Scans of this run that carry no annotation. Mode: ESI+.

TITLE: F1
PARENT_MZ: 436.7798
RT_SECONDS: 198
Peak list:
m=436.7739 h=999
m=428.2606 h=956
m=133.0861 h=480
m=177.1123 h=379
m=221.1389 h=280
m=428.7595 h=213
m=265.1606 h=192
m=353.2172 h=181
m=254.1430 h=155
m=144.0764 h=136
m=429.2659 h=136
m=274.1744 h=131
m=276.1560 h=125
m=232.1298 h=116
m=102.0661 h=108
m=339.7212 h=105
m=210.1163 h=101
m=243.1528 h=101
$$$$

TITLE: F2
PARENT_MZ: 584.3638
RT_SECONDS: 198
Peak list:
m=575.8436 h=999
m=578.3181 h=973
m=576.3430 h=586
m=578.8224 h=532
m=133.0843 h=340
m=579.3286 h=273
m=525.2931 h=241
m=305.1557 h=194
m=577.3461 h=190
m=567.3293 h=188
m=243.1187 h=161
m=576.8459 h=156
m=481.2655 h=148
m=393.2066 h=145
m=437.2331 h=145
m=349.1803 h=134
m=459.2112 h=114
m=217.0999 h=112
$$$$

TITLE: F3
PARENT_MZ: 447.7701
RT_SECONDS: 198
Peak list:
m=439.2518 h=999
m=447.7654 h=832
m=439.7538 h=512
m=436.7719 h=390
m=177.1123 h=294
m=437.2759 h=282
m=445.7882 h=233
m=428.7616 h=218
m=133.0853 h=192
m=437.7768 h=162
m=232.1283 h=161
m=254.1395 h=151
m=221.1384 h=131
m=437.7398 h=123
m=265.1618 h=115
m=437.2307 h=112
m=445.2874 h=98
m=444.9014 h=89
$$$$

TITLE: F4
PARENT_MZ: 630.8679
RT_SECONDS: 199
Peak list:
m=630.8585 h=999
m=628.3829 h=527
m=619.8680 h=484
m=628.8836 h=424
m=622.3451 h=275
m=622.8473 h=187
m=620.3721 h=147
m=133.0844 h=123
m=177.1105 h=123
m=349.1850 h=122
m=155.0689 h=102
m=437.2347 h=89
m=305.1536 h=87
m=239.1470 h=82
m=620.8680 h=79
m=243.1209 h=72
m=611.3602 h=72
m=481.2609 h=65
$$$$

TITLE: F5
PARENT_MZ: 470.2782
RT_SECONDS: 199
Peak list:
m=470.2730 h=999
m=133.0851 h=385
m=177.1119 h=230
m=263.1479 h=165
m=219.1223 h=141
m=461.2647 h=140
m=285.1600 h=136
m=307.1742 h=125
m=307.6731 h=98
m=459.2875 h=96
m=329.1874 h=84
m=241.1347 h=78
m=111.0440 h=74
m=448.7578 h=73
m=459.7440 h=64
m=199.1246 h=63
m=221.1391 h=60
m=459.2462 h=58
$$$$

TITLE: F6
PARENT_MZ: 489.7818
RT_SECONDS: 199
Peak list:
m=489.7769 h=999
m=481.2619 h=879
m=478.7848 h=553
m=487.2964 h=410
m=479.2838 h=310
m=481.7650 h=256
m=487.8019 h=238
m=133.0854 h=141
m=470.2705 h=136
m=482.2639 h=91
m=177.1106 h=81
m=479.7857 h=81
m=470.7706 h=75
m=437.2383 h=74
m=285.1608 h=69
m=480.7942 h=67
m=144.0763 h=62
m=318.1637 h=62
$$$$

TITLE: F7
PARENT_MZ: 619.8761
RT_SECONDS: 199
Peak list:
m=619.8708 h=999
m=611.3527 h=221
m=611.8550 h=204
m=133.0837 h=162
m=437.2307 h=100
m=349.1803 h=91
m=177.1098 h=86
m=481.2581 h=84
m=256.1749 h=79
m=393.2097 h=79
m=612.3506 h=74
m=305.1552 h=71
m=616.7966 h=67
m=589.3340 h=66
m=394.2107 h=63
m=221.1406 h=59
m=131.0642 h=55
m=337.1052 h=54
$$$$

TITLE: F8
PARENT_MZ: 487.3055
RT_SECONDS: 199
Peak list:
m=478.7846 h=999
m=487.2993 h=896
m=481.2612 h=477
m=481.7662 h=406
m=479.2853 h=379
m=470.2761 h=159
m=470.7688 h=144
m=133.0851 h=134
m=349.1765 h=108
m=479.2389 h=108
m=340.1780 h=105
m=99.0423 h=101
m=479.7893 h=101
m=480.8025 h=91
m=456.7635 h=88
m=318.1694 h=83
m=263.1482 h=76
m=482.2641 h=71
$$$$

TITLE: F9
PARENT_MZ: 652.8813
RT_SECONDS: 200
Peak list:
m=652.8719 h=999
m=650.3939 h=443
m=650.8976 h=341
m=644.3605 h=196
m=641.8841 h=178
m=133.0846 h=126
m=644.8626 h=107
m=642.3845 h=91
m=642.8912 h=78
m=393.2075 h=62
m=645.3638 h=51
m=437.2345 h=51
m=337.1025 h=44
m=481.2611 h=42
m=525.2875 h=42
m=305.1586 h=36
m=243.1217 h=36
m=261.1289 h=36
$$$$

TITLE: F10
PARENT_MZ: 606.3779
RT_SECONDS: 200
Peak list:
m=600.3354 h=999
m=597.8568 h=991
m=598.3567 h=776
m=133.0848 h=636
m=600.8348 h=438
m=437.2378 h=375
m=598.8565 h=368
m=349.1804 h=278
m=525.2905 h=259
m=177.1119 h=237
m=393.2103 h=235
m=601.8381 h=220
m=601.3354 h=181
m=305.1551 h=179
m=589.3452 h=177
m=111.0433 h=157
m=113.0600 h=148
m=195.1223 h=145
$$$$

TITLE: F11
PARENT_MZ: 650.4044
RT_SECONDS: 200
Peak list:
m=650.3959 h=999
m=644.3574 h=513
m=642.3837 h=445
m=641.8803 h=312
m=644.8622 h=267
m=133.0845 h=162
m=349.1805 h=139
m=481.2598 h=127
m=437.2346 h=121
m=393.2090 h=107
m=261.1312 h=104
m=645.3621 h=99
m=337.1023 h=98
m=642.8861 h=80
m=177.1108 h=78
m=217.1049 h=62
m=287.1506 h=60
m=648.7996 h=60
$$$$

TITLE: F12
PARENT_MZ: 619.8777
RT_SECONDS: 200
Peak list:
m=611.3549 h=999
m=611.8544 h=662
m=133.0847 h=546
m=612.3538 h=528
m=437.2311 h=389
m=618.3483 h=354
m=195.1239 h=296
m=616.7968 h=296
m=177.1096 h=285
m=617.3021 h=279
m=173.0778 h=273
m=331.1733 h=273
m=481.2609 h=273
m=155.0692 h=267
m=589.3387 h=261
m=111.0446 h=256
m=612.8155 h=244
m=618.2932 h=238
$$$$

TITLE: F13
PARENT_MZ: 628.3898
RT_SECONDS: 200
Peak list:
m=628.3813 h=999
m=622.3449 h=528
m=619.8679 h=448
m=620.3734 h=257
m=622.8501 h=211
m=133.0837 h=181
m=620.8702 h=162
m=393.2087 h=143
m=349.1790 h=110
m=177.1122 h=92
m=261.1344 h=82
m=243.1215 h=77
m=437.2343 h=77
m=305.1566 h=68
m=623.3475 h=68
m=481.2582 h=59
m=155.0694 h=56
m=287.1468 h=53
$$$$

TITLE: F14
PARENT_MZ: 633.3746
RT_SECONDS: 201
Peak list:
m=630.8591 h=999
m=631.3627 h=647
m=622.3452 h=386
m=631.8642 h=260
m=133.0847 h=217
m=630.3280 h=206
m=622.8513 h=165
m=623.3499 h=121
m=481.2625 h=84
m=393.2091 h=83
m=437.2351 h=82
m=177.1111 h=76
m=305.1567 h=76
m=525.2873 h=64
m=349.1824 h=58
m=371.2269 h=54
m=470.2630 h=52
m=287.1469 h=48
$$$$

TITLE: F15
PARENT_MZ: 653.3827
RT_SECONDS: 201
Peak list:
m=650.3961 h=999
m=650.8953 h=653
m=644.3583 h=463
m=641.8813 h=449
m=133.0851 h=373
m=651.3942 h=337
m=642.3819 h=316
m=644.8577 h=296
m=437.2361 h=258
m=393.2075 h=189
m=349.1825 h=182
m=642.8843 h=171
m=261.1288 h=170
m=481.2563 h=169
m=633.8649 h=137
m=155.0698 h=123
m=645.3591 h=118
m=287.1450 h=113
$$$$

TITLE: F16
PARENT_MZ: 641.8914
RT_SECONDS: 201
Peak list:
m=133.0855 h=999
m=633.8711 h=969
m=633.3658 h=888
m=177.1119 h=689
m=239.1510 h=559
m=437.2354 h=528
m=305.1568 h=459
m=221.1361 h=403
m=349.1866 h=397
m=393.2110 h=373
m=611.3192 h=341
m=639.8588 h=341
m=261.1273 h=323
m=111.0421 h=316
m=195.1241 h=298
m=481.2579 h=292
m=638.3185 h=286
m=415.1955 h=261
$$$$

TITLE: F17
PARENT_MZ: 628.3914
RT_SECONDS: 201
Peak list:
m=628.3822 h=999
m=622.3447 h=491
m=619.8673 h=373
m=620.3685 h=365
m=622.8460 h=208
m=133.0851 h=192
m=437.2364 h=140
m=393.2071 h=114
m=620.8710 h=100
m=623.3506 h=96
m=305.1536 h=92
m=217.1025 h=82
m=261.1287 h=76
m=349.1851 h=71
m=481.2602 h=65
m=621.3750 h=63
m=177.1096 h=56
m=243.1193 h=56
$$$$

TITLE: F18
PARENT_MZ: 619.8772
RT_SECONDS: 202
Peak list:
m=619.8696 h=999
m=611.3574 h=148
m=611.8570 h=138
m=133.0840 h=137
m=612.3626 h=64
m=349.1798 h=53
m=305.1531 h=46
m=481.2632 h=44
m=221.1406 h=40
m=618.3237 h=34
m=217.1033 h=33
m=243.1212 h=30
m=261.1296 h=30
m=393.2107 h=30
m=525.2906 h=30
m=134.0865 h=27
m=544.8227 h=27
m=111.0431 h=27
$$$$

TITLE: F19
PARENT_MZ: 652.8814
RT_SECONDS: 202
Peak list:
m=650.3944 h=999
m=650.8961 h=703
m=133.0847 h=407
m=644.3585 h=367
m=641.8793 h=341
m=642.3838 h=294
m=644.8623 h=292
m=177.1091 h=155
m=437.2360 h=146
m=642.8859 h=144
m=419.2294 h=116
m=305.1554 h=115
m=131.0702 h=108
m=327.1989 h=108
m=217.1022 h=105
m=633.3684 h=96
m=645.3672 h=91
m=393.2085 h=89
$$$$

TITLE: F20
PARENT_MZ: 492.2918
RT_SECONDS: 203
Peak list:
m=483.2769 h=999
m=133.0860 h=736
m=489.3075 h=644
m=480.8005 h=587
m=481.2993 h=525
m=177.1120 h=494
m=489.7802 h=448
m=483.7805 h=443
m=472.7838 h=438
m=481.7993 h=340
m=265.1628 h=309
m=221.1375 h=294
m=472.2899 h=252
m=340.6745 h=242
m=481.2684 h=242
m=295.6920 h=227
m=484.2842 h=227
m=307.1743 h=206
$$$$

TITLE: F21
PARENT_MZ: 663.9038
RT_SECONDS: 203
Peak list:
m=663.8959 h=999
m=133.0848 h=183
m=655.3816 h=172
m=655.8840 h=99
m=177.1109 h=86
m=481.2627 h=81
m=661.3578 h=68
m=393.2050 h=60
m=660.3279 h=55
m=349.1840 h=53
m=305.1545 h=52
m=525.2853 h=47
m=243.1226 h=43
m=633.8412 h=43
m=660.8518 h=43
m=371.2297 h=40
m=437.2342 h=39
m=662.3449 h=37
$$$$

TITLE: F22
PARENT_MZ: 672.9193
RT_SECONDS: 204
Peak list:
m=663.8933 h=999
m=666.3726 h=694
m=664.3976 h=648
m=133.0844 h=621
m=437.2337 h=528
m=666.8744 h=466
m=393.2093 h=441
m=664.8945 h=408
m=525.2879 h=378
m=481.2603 h=373
m=177.1104 h=367
m=349.1835 h=351
m=261.1301 h=329
m=667.3810 h=324
m=305.1583 h=302
m=217.1049 h=185
m=526.2979 h=185
m=438.2302 h=163
$$$$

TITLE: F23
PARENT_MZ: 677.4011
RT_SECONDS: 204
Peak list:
m=674.8849 h=999
m=675.3845 h=655
m=675.8890 h=432
m=674.3537 h=219
m=133.0865 h=199
m=666.3713 h=173
m=666.8732 h=157
m=437.2321 h=98
m=177.1112 h=76
m=393.2069 h=72
m=673.9094 h=66
m=673.4073 h=64
m=327.2010 h=61
m=525.2851 h=56
m=287.1472 h=52
m=667.3781 h=51
m=243.1206 h=48
m=283.1727 h=44
$$$$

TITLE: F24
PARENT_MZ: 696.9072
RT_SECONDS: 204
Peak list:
m=696.8969 h=999
m=694.4229 h=681
m=694.9223 h=455
m=685.9092 h=194
m=133.0849 h=190
m=686.4073 h=126
m=688.3799 h=125
m=481.2586 h=102
m=437.2315 h=89
m=688.8883 h=78
m=393.2089 h=76
m=155.0689 h=65
m=686.9066 h=62
m=525.2888 h=58
m=349.1823 h=54
m=655.3443 h=53
m=482.2666 h=47
m=177.1116 h=43
$$$$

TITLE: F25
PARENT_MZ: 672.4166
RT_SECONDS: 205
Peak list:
m=672.4103 h=999
m=663.8959 h=290
m=666.3730 h=203
m=133.0857 h=201
m=664.3949 h=183
m=393.2070 h=114
m=481.2589 h=100
m=437.2357 h=92
m=261.1277 h=77
m=525.2878 h=74
m=666.8754 h=73
m=664.8992 h=68
m=217.1052 h=58
m=305.1524 h=58
m=243.1240 h=57
m=155.0682 h=47
m=653.3272 h=46
m=655.3809 h=46
$$$$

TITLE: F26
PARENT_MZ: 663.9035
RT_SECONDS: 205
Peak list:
m=663.8953 h=999
m=133.0845 h=161
m=655.3798 h=127
m=655.8832 h=69
m=349.1819 h=54
m=393.2096 h=50
m=656.3815 h=47
m=305.1549 h=44
m=155.0713 h=43
m=481.2566 h=42
m=437.2355 h=37
m=111.0427 h=35
m=177.1133 h=35
m=525.2876 h=35
m=662.3648 h=34
m=195.1204 h=33
m=415.2493 h=32
m=375.2060 h=31
$$$$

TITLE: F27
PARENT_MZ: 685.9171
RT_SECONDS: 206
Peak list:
m=685.9073 h=999
m=677.3936 h=142
m=133.0847 h=118
m=677.8931 h=72
m=682.3393 h=49
m=683.3710 h=47
m=682.8793 h=44
m=684.3929 h=39
m=481.2581 h=37
m=327.1986 h=37
m=678.3996 h=36
m=349.1782 h=35
m=437.2364 h=35
m=678.8893 h=34
m=375.1974 h=32
m=393.2090 h=32
m=111.0438 h=28
m=239.1484 h=27
$$$$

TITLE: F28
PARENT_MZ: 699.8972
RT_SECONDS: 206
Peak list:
m=696.8980 h=999
m=697.3993 h=724
m=699.8883 h=659
m=697.9016 h=383
m=133.0849 h=176
m=688.3843 h=161
m=437.2357 h=154
m=696.3689 h=150
m=688.8878 h=126
m=481.2645 h=104
m=393.2061 h=83
m=349.1828 h=73
m=177.1122 h=68
m=283.1746 h=68
m=525.2867 h=63
m=674.3481 h=60
m=331.1761 h=53
m=438.2445 h=51
$$$$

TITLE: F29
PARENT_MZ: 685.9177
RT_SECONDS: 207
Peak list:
m=685.9089 h=999
m=133.0850 h=168
m=677.3938 h=112
m=677.8992 h=74
m=177.1099 h=67
m=481.2638 h=62
m=437.2350 h=60
m=155.0682 h=39
m=678.3975 h=37
m=375.2053 h=35
m=131.0667 h=34
m=137.0579 h=33
m=327.1965 h=33
m=683.3718 h=33
m=175.0933 h=32
m=653.3340 h=29
m=195.1244 h=27
m=393.2107 h=27
$$$$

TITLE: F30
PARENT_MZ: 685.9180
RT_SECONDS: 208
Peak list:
m=677.3984 h=999
m=133.0857 h=941
m=677.8973 h=377
m=177.1108 h=358
m=393.2082 h=340
m=682.8737 h=273
m=481.2585 h=261
m=331.1724 h=258
m=287.1480 h=240
m=349.1840 h=219
m=239.1485 h=213
m=305.1542 h=200
m=283.1757 h=197
m=437.2374 h=197
m=663.8929 h=194
m=175.0940 h=191
m=327.1975 h=191
m=375.1951 h=191
$$$$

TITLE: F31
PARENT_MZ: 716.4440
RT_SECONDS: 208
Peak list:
m=716.4366 h=999
m=707.9200 h=179
m=133.0856 h=160
m=710.3973 h=111
m=708.4214 h=109
m=437.2353 h=89
m=481.2603 h=85
m=708.9229 h=82
m=525.2850 h=80
m=710.9027 h=69
m=393.2113 h=60
m=137.0587 h=50
m=613.3386 h=46
m=177.1101 h=42
m=261.1294 h=38
m=305.1525 h=37
m=711.4023 h=36
m=349.1851 h=35
$$$$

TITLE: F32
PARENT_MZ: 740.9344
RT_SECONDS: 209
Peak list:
m=740.9241 h=999
m=738.4493 h=625
m=738.9511 h=622
m=133.0854 h=113
m=729.9335 h=82
m=732.4121 h=73
m=730.4406 h=69
m=481.2572 h=67
m=732.9177 h=66
m=730.9338 h=57
m=437.2339 h=48
m=525.2850 h=46
m=419.2264 h=41
m=283.1757 h=37
m=195.1259 h=35
m=393.2050 h=32
m=569.3125 h=31
m=287.1484 h=30
$$$$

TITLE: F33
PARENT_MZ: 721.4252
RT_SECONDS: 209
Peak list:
m=718.9105 h=999
m=719.4116 h=818
m=719.9169 h=350
m=133.0850 h=187
m=718.3830 h=178
m=710.8995 h=105
m=305.1554 h=84
m=710.3960 h=81
m=525.2866 h=80
m=481.2611 h=71
m=437.2336 h=62
m=569.3172 h=55
m=393.2081 h=52
m=349.1794 h=52
m=177.1105 h=50
m=711.3997 h=38
m=717.9370 h=38
m=261.1295 h=33
$$$$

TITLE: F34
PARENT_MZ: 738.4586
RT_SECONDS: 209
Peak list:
m=738.4481 h=999
m=133.0856 h=347
m=730.4361 h=168
m=729.9341 h=126
m=732.4127 h=84
m=437.2334 h=78
m=283.1740 h=68
m=155.0693 h=64
m=349.1824 h=62
m=481.2632 h=62
m=393.2074 h=57
m=305.1548 h=55
m=525.2870 h=55
m=177.1119 h=52
m=732.9087 h=52
m=730.9396 h=52
m=733.4159 h=47
m=243.1218 h=44
$$$$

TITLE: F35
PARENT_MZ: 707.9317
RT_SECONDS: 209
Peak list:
m=707.9212 h=999
m=133.0846 h=146
m=699.4053 h=98
m=699.9080 h=51
m=481.2601 h=46
m=177.1105 h=45
m=393.2090 h=42
m=437.2307 h=41
m=525.2872 h=41
m=375.1996 h=40
m=261.1327 h=33
m=225.1088 h=30
m=239.1518 h=30
m=305.1570 h=30
m=111.0448 h=30
m=283.1728 h=29
m=419.2295 h=29
m=131.0696 h=28
$$$$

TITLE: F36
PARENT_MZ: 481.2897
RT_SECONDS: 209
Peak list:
m=133.0847 h=999
m=473.9349 h=888
m=177.1099 h=712
m=479.2545 h=680
m=472.2816 h=610
m=371.2249 h=561
m=221.1356 h=545
m=239.1481 h=487
m=477.9614 h=479
m=415.2535 h=475
m=195.1240 h=438
m=474.2689 h=438
m=466.9404 h=418
m=327.1990 h=409
m=155.0688 h=377
m=357.8746 h=377
m=283.1715 h=373
m=276.1559 h=356
$$$$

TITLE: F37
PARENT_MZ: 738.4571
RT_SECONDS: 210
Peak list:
m=738.4484 h=999
m=133.0847 h=269
m=729.9333 h=154
m=481.2573 h=89
m=525.2856 h=83
m=177.1096 h=77
m=730.4332 h=75
m=349.1833 h=69
m=437.2377 h=65
m=730.9427 h=62
m=287.1501 h=56
m=732.4134 h=47
m=261.1287 h=46
m=175.0977 h=43
m=305.1590 h=42
m=393.2065 h=40
m=283.1765 h=38
m=732.9136 h=36
$$$$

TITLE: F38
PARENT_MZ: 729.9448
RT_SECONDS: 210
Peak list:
m=133.0844 h=999
m=727.3969 h=442
m=437.2346 h=320
m=726.9030 h=317
m=243.1222 h=282
m=721.4224 h=265
m=349.1858 h=226
m=721.9193 h=205
m=137.0587 h=198
m=199.0997 h=195
m=287.1463 h=185
m=481.2591 h=178
m=261.1320 h=164
m=569.3088 h=153
m=221.1383 h=146
m=544.8321 h=146
m=247.1216 h=139
m=419.2189 h=139
$$$$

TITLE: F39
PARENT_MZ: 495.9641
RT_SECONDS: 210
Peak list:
m=495.9572 h=999
m=133.0850 h=530
m=177.1101 h=412
m=494.2772 h=350
m=415.2507 h=277
m=239.1460 h=270
m=327.1993 h=235
m=481.2768 h=226
m=488.9456 h=226
m=486.9580 h=220
m=459.2768 h=216
m=221.1381 h=203
m=349.1848 h=181
m=493.9299 h=181
m=195.1222 h=163
m=492.9702 h=161
m=219.1210 h=154
m=371.2274 h=154
$$$$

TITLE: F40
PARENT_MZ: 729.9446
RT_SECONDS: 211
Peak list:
m=729.9343 h=999
m=133.0859 h=185
m=721.4249 h=74
m=393.2109 h=48
m=177.1080 h=40
m=481.2607 h=38
m=305.1540 h=35
m=721.9125 h=35
m=728.4072 h=33
m=727.3990 h=29
m=155.0654 h=28
m=221.1372 h=26
m=111.0426 h=26
m=331.1726 h=23
m=349.1882 h=23
m=300.2006 h=22
m=569.3103 h=22
m=723.3967 h=22
$$$$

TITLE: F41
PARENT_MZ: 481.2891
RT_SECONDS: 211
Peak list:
m=133.0860 h=999
m=177.1109 h=690
m=371.2248 h=678
m=283.1744 h=491
m=415.2534 h=470
m=327.1998 h=375
m=459.2800 h=363
m=221.1375 h=312
m=239.1494 h=303
m=195.1216 h=285
m=466.9445 h=271
m=416.2549 h=253
m=287.1498 h=238
m=373.2222 h=199
m=419.2303 h=178
m=426.2498 h=175
m=313.1674 h=167
m=375.1974 h=164
$$$$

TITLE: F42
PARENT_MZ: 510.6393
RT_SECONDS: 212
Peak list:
m=133.0853 h=999
m=508.6080 h=822
m=503.2864 h=819
m=508.9575 h=710
m=501.9662 h=467
m=507.3088 h=464
m=177.1113 h=376
m=481.2602 h=314
m=437.2327 h=298
m=459.2777 h=285
m=415.2562 h=255
m=327.2003 h=248
m=195.1208 h=237
m=239.1510 h=230
m=221.1348 h=216
m=507.9733 h=209
m=371.2235 h=205
m=283.1711 h=189
$$$$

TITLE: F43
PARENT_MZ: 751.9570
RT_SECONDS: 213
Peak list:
m=751.9496 h=999
m=133.0852 h=160
m=743.9364 h=61
m=177.1129 h=56
m=239.1504 h=51
m=393.2112 h=50
m=337.1040 h=49
m=569.3179 h=49
m=137.0608 h=47
m=437.2284 h=45
m=331.1704 h=42
m=269.1367 h=40
m=525.2870 h=38
m=507.2855 h=37
m=743.4289 h=37
m=748.8950 h=36
m=305.1568 h=34
m=178.1143 h=34
$$$$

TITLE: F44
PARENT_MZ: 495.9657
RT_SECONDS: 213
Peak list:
m=133.0850 h=999
m=177.1114 h=487
m=459.2776 h=459
m=283.1732 h=326
m=371.2271 h=322
m=494.2786 h=283
m=486.9583 h=265
m=239.1463 h=257
m=221.1374 h=246
m=415.2525 h=246
m=492.9653 h=215
m=331.1716 h=196
m=481.2753 h=178
m=487.2893 h=178
m=195.1232 h=154
m=489.2765 h=148
m=111.0433 h=141
m=327.1994 h=141
$$$$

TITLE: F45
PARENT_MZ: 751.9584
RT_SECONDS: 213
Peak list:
m=751.9479 h=999
m=133.0849 h=144
m=177.1113 h=69
m=371.2193 h=48
m=337.1056 h=44
m=525.2834 h=39
m=199.0954 h=38
m=743.4348 h=38
m=331.1673 h=37
m=349.1798 h=35
m=569.3163 h=34
m=287.1464 h=31
m=743.9347 h=30
m=239.1483 h=30
m=653.3361 h=30
m=437.2380 h=27
m=745.9382 h=26
m=547.2759 h=26
$$$$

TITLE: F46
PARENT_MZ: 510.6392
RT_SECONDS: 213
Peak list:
m=133.0849 h=999
m=503.2873 h=710
m=177.1114 h=615
m=508.9567 h=520
m=283.1736 h=510
m=371.2253 h=415
m=327.2011 h=371
m=501.9697 h=359
m=239.1458 h=331
m=507.3043 h=290
m=415.2520 h=279
m=195.1208 h=274
m=357.8723 h=269
m=496.2944 h=249
m=221.1384 h=238
m=349.1841 h=215
m=459.2779 h=213
m=460.2769 h=210
$$$$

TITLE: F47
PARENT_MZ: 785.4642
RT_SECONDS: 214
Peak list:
m=785.4541 h=999
m=782.9763 h=520
m=782.4743 h=499
m=133.0848 h=280
m=783.4783 h=266
m=525.2847 h=114
m=481.2604 h=98
m=774.4680 h=93
m=776.4310 h=80
m=569.3125 h=74
m=773.9586 h=70
m=776.9330 h=63
m=365.1359 h=61
m=774.9637 h=61
m=437.2363 h=57
m=177.1103 h=56
m=261.1294 h=49
m=283.1707 h=45
$$$$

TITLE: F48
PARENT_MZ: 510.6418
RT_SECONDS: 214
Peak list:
m=133.0848 h=999
m=177.1121 h=656
m=415.2510 h=368
m=327.2021 h=351
m=221.1371 h=332
m=283.1744 h=305
m=239.1469 h=292
m=243.1212 h=251
m=459.2791 h=238
m=503.2995 h=236
m=371.2268 h=217
m=265.1626 h=200
m=276.1563 h=164
m=357.8738 h=162
m=504.3072 h=155
m=508.9565 h=145
m=331.1742 h=143
m=508.6059 h=141
$$$$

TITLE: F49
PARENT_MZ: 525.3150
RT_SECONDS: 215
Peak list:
m=523.6356 h=999
m=133.0848 h=915
m=517.9618 h=732
m=177.1111 h=569
m=327.1996 h=491
m=522.3206 h=471
m=516.3091 h=428
m=518.2961 h=386
m=523.2828 h=382
m=521.9818 h=340
m=522.6580 h=292
m=481.2589 h=231
m=371.2266 h=227
m=459.2789 h=225
m=221.1374 h=217
m=415.2532 h=207
m=516.9795 h=201
m=239.1488 h=179
$$$$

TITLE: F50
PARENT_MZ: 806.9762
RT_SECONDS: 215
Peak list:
m=806.9641 h=999
m=804.4871 h=769
m=804.9918 h=540
m=133.0850 h=331
m=177.1123 h=133
m=349.1778 h=83
m=463.2567 h=72
m=131.0679 h=70
m=525.2860 h=69
m=393.2060 h=68
m=798.9542 h=63
m=331.1727 h=62
m=199.0970 h=60
m=371.2244 h=57
m=613.3406 h=54
m=796.4763 h=53
m=157.0850 h=44
m=795.9714 h=44
$$$$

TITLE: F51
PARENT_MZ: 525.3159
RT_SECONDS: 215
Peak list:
m=525.3090 h=999
m=133.0846 h=523
m=523.6326 h=267
m=177.1119 h=237
m=517.9600 h=149
m=459.2792 h=147
m=283.1734 h=135
m=371.2265 h=131
m=195.1226 h=129
m=518.2942 h=128
m=521.9865 h=116
m=522.3179 h=116
m=221.1384 h=115
m=415.2507 h=114
m=523.2866 h=104
m=518.6313 h=103
m=327.2009 h=100
m=239.1477 h=93
$$$$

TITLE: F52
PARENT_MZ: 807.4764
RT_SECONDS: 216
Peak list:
m=807.4666 h=999
m=804.9911 h=502
m=804.4874 h=458
m=805.4892 h=275
m=133.0858 h=190
m=795.9813 h=93
m=437.2336 h=87
m=798.4457 h=70
m=177.1122 h=64
m=796.4744 h=63
m=481.2596 h=60
m=569.3121 h=55
m=331.1729 h=43
m=137.0602 h=41
m=657.3692 h=41
m=327.1935 h=40
m=175.0907 h=37
m=199.0930 h=37
$$$$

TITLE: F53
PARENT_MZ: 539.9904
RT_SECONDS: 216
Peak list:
m=538.3096 h=999
m=133.0858 h=576
m=532.6373 h=488
m=536.6586 h=472
m=177.1101 h=395
m=532.9700 h=394
m=530.9868 h=368
m=371.2256 h=316
m=536.9920 h=257
m=481.2631 h=226
m=537.9561 h=207
m=531.3201 h=190
m=537.3224 h=177
m=195.1220 h=174
m=327.2000 h=171
m=533.3067 h=168
m=283.1737 h=166
m=525.3005 h=164
$$$$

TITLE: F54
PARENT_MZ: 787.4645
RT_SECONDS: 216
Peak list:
m=784.9502 h=999
m=785.4517 h=894
m=785.9527 h=382
m=133.0853 h=341
m=783.4749 h=198
m=177.1091 h=178
m=784.4196 h=169
m=783.9752 h=162
m=481.2594 h=133
m=283.1716 h=116
m=525.2891 h=106
m=371.2245 h=101
m=393.2064 h=95
m=349.1830 h=92
m=287.1431 h=85
m=365.1332 h=77
m=109.0623 h=69
m=137.0606 h=69
$$$$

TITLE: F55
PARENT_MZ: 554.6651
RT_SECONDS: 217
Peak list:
m=552.9800 h=999
m=133.0849 h=917
m=177.1121 h=512
m=551.3367 h=494
m=551.6658 h=492
m=547.3112 h=464
m=327.2001 h=366
m=547.6422 h=343
m=545.9985 h=318
m=545.6618 h=305
m=525.2823 h=274
m=539.9780 h=259
m=415.2539 h=256
m=552.0054 h=256
m=552.6325 h=251
m=481.2592 h=241
m=459.2773 h=228
m=547.9817 h=210
$$$$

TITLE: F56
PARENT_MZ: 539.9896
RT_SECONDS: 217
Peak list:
m=539.9839 h=999
m=133.0845 h=669
m=538.3090 h=605
m=536.9934 h=422
m=536.6599 h=382
m=531.3187 h=309
m=177.1118 h=308
m=532.9711 h=306
m=531.6533 h=297
m=525.6379 h=277
m=283.1736 h=270
m=537.9533 h=259
m=532.6390 h=238
m=459.2794 h=208
m=530.9838 h=203
m=239.1483 h=194
m=415.2512 h=186
m=537.3254 h=184
$$$$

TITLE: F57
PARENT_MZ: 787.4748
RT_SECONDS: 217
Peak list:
m=784.9494 h=999
m=785.4554 h=752
m=785.9455 h=557
m=177.1133 h=481
m=133.0854 h=462
m=525.2897 h=373
m=366.1463 h=297
m=367.2049 h=297
m=365.1334 h=291
m=221.1346 h=285
m=784.4374 h=278
m=195.1258 h=253
m=783.4679 h=253
m=335.1194 h=247
m=137.0580 h=221
m=265.1632 h=215
m=125.0589 h=209
m=131.0702 h=202
$$$$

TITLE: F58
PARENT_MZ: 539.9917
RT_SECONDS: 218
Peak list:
m=539.9844 h=999
m=133.0854 h=442
m=177.1106 h=189
m=283.1749 h=173
m=538.3070 h=156
m=327.1986 h=148
m=221.1378 h=131
m=459.2789 h=114
m=525.3056 h=107
m=371.2267 h=106
m=415.2528 h=104
m=536.9925 h=100
m=195.1219 h=91
m=503.3068 h=91
m=536.6600 h=75
m=531.3148 h=72
m=537.9588 h=70
m=199.1279 h=69
$$$$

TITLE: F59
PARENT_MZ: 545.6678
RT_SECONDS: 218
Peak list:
m=133.0850 h=999
m=539.9801 h=789
m=538.3107 h=605
m=543.9874 h=579
m=538.6439 h=504
m=540.3137 h=394
m=540.6506 h=368
m=287.1483 h=316
m=415.2528 h=316
m=371.2202 h=298
m=525.2878 h=294
m=532.9732 h=289
m=481.2628 h=285
m=331.1745 h=259
m=177.1122 h=254
m=538.9839 h=254
m=327.2010 h=241
m=378.2319 h=241
$$$$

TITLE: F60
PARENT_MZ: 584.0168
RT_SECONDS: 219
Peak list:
m=133.0859 h=999
m=582.3386 h=675
m=580.6848 h=466
m=581.3600 h=449
m=481.2569 h=345
m=415.2516 h=334
m=575.0112 h=320
m=459.2734 h=313
m=177.1095 h=299
m=131.0686 h=279
m=525.2897 h=279
m=221.1359 h=265
m=283.1767 h=261
m=581.0156 h=258
m=575.6784 h=254
m=581.9766 h=247
m=371.2274 h=244
m=437.2325 h=244
$$$$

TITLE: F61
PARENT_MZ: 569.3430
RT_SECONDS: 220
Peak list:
m=567.6607 h=999
m=133.0853 h=815
m=566.0131 h=584
m=566.6772 h=449
m=561.9849 h=432
m=566.3440 h=424
m=562.3223 h=328
m=177.1101 h=292
m=560.3385 h=256
m=567.3096 h=243
m=327.1988 h=207
m=560.6695 h=204
m=415.2543 h=196
m=503.3042 h=194
m=283.1754 h=160
m=239.1493 h=157
m=554.6562 h=151
m=265.1632 h=149
$$$$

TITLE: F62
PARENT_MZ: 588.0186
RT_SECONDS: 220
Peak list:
m=582.3340 h=999
m=588.0123 h=692
m=581.0157 h=679
m=582.6696 h=652
m=586.3599 h=511
m=525.2842 h=380
m=584.3276 h=378
m=583.0037 h=372
m=133.0849 h=367
m=583.9911 h=317
m=580.6846 h=315
m=437.2356 h=304
m=569.3092 h=272
m=481.2578 h=239
m=584.6663 h=231
m=581.3418 h=214
m=575.0114 h=201
m=349.1812 h=166
$$$$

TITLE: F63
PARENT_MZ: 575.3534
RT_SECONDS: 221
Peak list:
m=575.3467 h=999
m=569.3262 h=590
m=569.6650 h=547
m=573.3350 h=526
m=133.0853 h=487
m=573.6698 h=434
m=567.6613 h=384
m=177.1121 h=299
m=568.0029 h=270
m=415.2540 h=242
m=525.2864 h=235
m=569.9932 h=231
m=568.3266 h=224
m=481.2581 h=210
m=283.1812 h=199
m=547.3257 h=188
m=539.6515 h=164
m=562.3196 h=156
$$$$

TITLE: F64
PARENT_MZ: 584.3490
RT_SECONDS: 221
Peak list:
m=582.3375 h=999
m=584.3450 h=927
m=582.6702 h=802
m=133.0852 h=500
m=177.1100 h=335
m=581.0197 h=303
m=581.9854 h=298
m=575.3453 h=294
m=580.6868 h=282
m=481.2609 h=249
m=581.3533 h=228
m=525.2920 h=224
m=576.9950 h=217
m=569.3173 h=212
m=576.6618 h=199
m=305.1591 h=172
m=393.2048 h=172
m=419.2320 h=165
$$$$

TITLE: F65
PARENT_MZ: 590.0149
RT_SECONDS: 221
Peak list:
m=588.0107 h=999
m=582.3395 h=652
m=588.3465 h=620
m=582.6710 h=614
m=583.9975 h=545
m=133.0857 h=390
m=569.3160 h=365
m=481.2604 h=353
m=584.6615 h=301
m=584.3265 h=290
m=525.2870 h=279
m=437.2365 h=276
m=586.6985 h=267
m=177.1113 h=261
m=577.0035 h=244
m=581.0149 h=244
m=583.0103 h=244
m=581.3591 h=235
$$$$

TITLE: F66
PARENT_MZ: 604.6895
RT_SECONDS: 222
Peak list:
m=602.6862 h=999
m=603.0217 h=797
m=597.6798 h=514
m=597.3475 h=465
m=133.0850 h=298
m=597.0111 h=295
m=569.3129 h=264
m=598.9985 h=253
m=601.6974 h=227
m=177.1092 h=219
m=591.6707 h=213
m=601.0318 h=204
m=601.3711 h=190
m=591.3449 h=187
m=596.3651 h=185
m=598.6656 h=185
m=305.1578 h=182
m=437.2370 h=179
$$$$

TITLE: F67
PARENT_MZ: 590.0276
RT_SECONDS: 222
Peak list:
m=525.2853 h=999
m=588.3445 h=984
m=133.0855 h=853
m=584.0062 h=822
m=588.0168 h=800
m=584.3374 h=569
m=393.2144 h=500
m=569.3125 h=492
m=394.2044 h=461
m=583.0113 h=446
m=349.1841 h=438
m=576.9879 h=407
m=437.2317 h=392
m=481.2599 h=361
m=582.3400 h=346
m=581.0228 h=323
m=177.1093 h=315
m=243.1150 h=315
$$$$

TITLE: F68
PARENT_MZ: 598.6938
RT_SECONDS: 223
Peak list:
m=597.0101 h=999
m=133.0849 h=596
m=177.1112 h=500
m=595.6910 h=460
m=591.3456 h=430
m=596.0292 h=358
m=595.3619 h=277
m=591.6747 h=268
m=569.3218 h=250
m=590.0186 h=220
m=547.3215 h=217
m=596.6724 h=190
m=596.3522 h=187
m=221.1358 h=181
m=195.1256 h=178
m=459.2759 h=178
m=481.2615 h=163
m=569.6624 h=163
$$$$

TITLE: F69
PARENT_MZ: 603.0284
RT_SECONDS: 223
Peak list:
m=133.0862 h=999
m=603.0235 h=809
m=597.3473 h=724
m=601.0308 h=654
m=597.0113 h=586
m=481.2602 h=494
m=599.3505 h=448
m=177.1112 h=442
m=597.6832 h=431
m=599.7014 h=419
m=601.3705 h=419
m=261.1291 h=356
m=598.6735 h=356
m=459.2686 h=333
m=595.7029 h=298
m=590.6929 h=275
m=569.3417 h=270
m=309.1868 h=264
$$$$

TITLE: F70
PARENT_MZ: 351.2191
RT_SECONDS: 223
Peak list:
m=349.2010 h=999
m=123.1166 h=521
m=151.0995 h=521
m=207.0789 h=478
m=141.1135 h=456
m=327.1748 h=456
m=125.0967 h=434
m=245.0756 h=434
m=307.1268 h=434
m=274.1115 h=413
m=317.1654 h=413
m=331.1863 h=413
m=333.2018 h=413
m=349.1662 h=391
$$$$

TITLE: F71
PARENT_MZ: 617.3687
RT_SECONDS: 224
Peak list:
m=617.3647 h=999
m=613.7018 h=513
m=613.3437 h=502
m=614.3715 h=502
m=611.6830 h=497
m=615.7150 h=425
m=525.2928 h=420
m=133.0859 h=414
m=610.3768 h=409
m=610.0450 h=392
m=614.0313 h=364
m=612.0223 h=353
m=569.3149 h=348
m=437.2289 h=298
m=393.2035 h=276
m=482.2614 h=248
m=611.0355 h=248
m=177.1110 h=226
$$$$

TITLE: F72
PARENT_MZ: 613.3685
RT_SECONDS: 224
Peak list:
m=613.3594 h=999
m=177.1110 h=446
m=133.0859 h=443
m=610.0411 h=371
m=610.3790 h=335
m=611.6909 h=290
m=525.2935 h=205
m=221.1381 h=189
m=393.2114 h=176
m=599.0150 h=172
m=610.7011 h=172
m=371.2303 h=169
m=611.1187 h=163
m=359.1468 h=143
m=584.3452 h=143
m=327.2006 h=137
m=283.1747 h=133
m=590.3560 h=130
$$$$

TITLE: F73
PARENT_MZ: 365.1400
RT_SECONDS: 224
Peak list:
m=365.1356 h=999
m=167.0689 h=78
m=363.1797 h=71
m=267.1517 h=69
m=171.0618 h=62
m=197.0833 h=62
m=149.0949 h=53
m=163.0705 h=53
m=249.1573 h=53
m=287.1834 h=53
m=181.0509 h=51
m=101.0932 h=48
m=210.1371 h=48
m=243.1528 h=48
m=332.1709 h=48
m=123.0792 h=46
m=156.0715 h=46
m=213.0406 h=46
$$$$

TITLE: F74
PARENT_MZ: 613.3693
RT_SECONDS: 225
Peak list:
m=133.0858 h=999
m=611.6954 h=530
m=610.3732 h=388
m=177.1128 h=382
m=604.3560 h=364
m=221.1365 h=333
m=599.0164 h=290
m=611.3472 h=284
m=344.2250 h=259
m=558.3194 h=253
m=611.0353 h=253
m=357.1351 h=247
m=309.1864 h=228
m=371.2296 h=228
m=437.2389 h=228
m=459.2758 h=228
m=131.0680 h=222
m=149.0950 h=222
$$$$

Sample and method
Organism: Homo sapiens
Instrument: maXis
Material: skin swab
Project: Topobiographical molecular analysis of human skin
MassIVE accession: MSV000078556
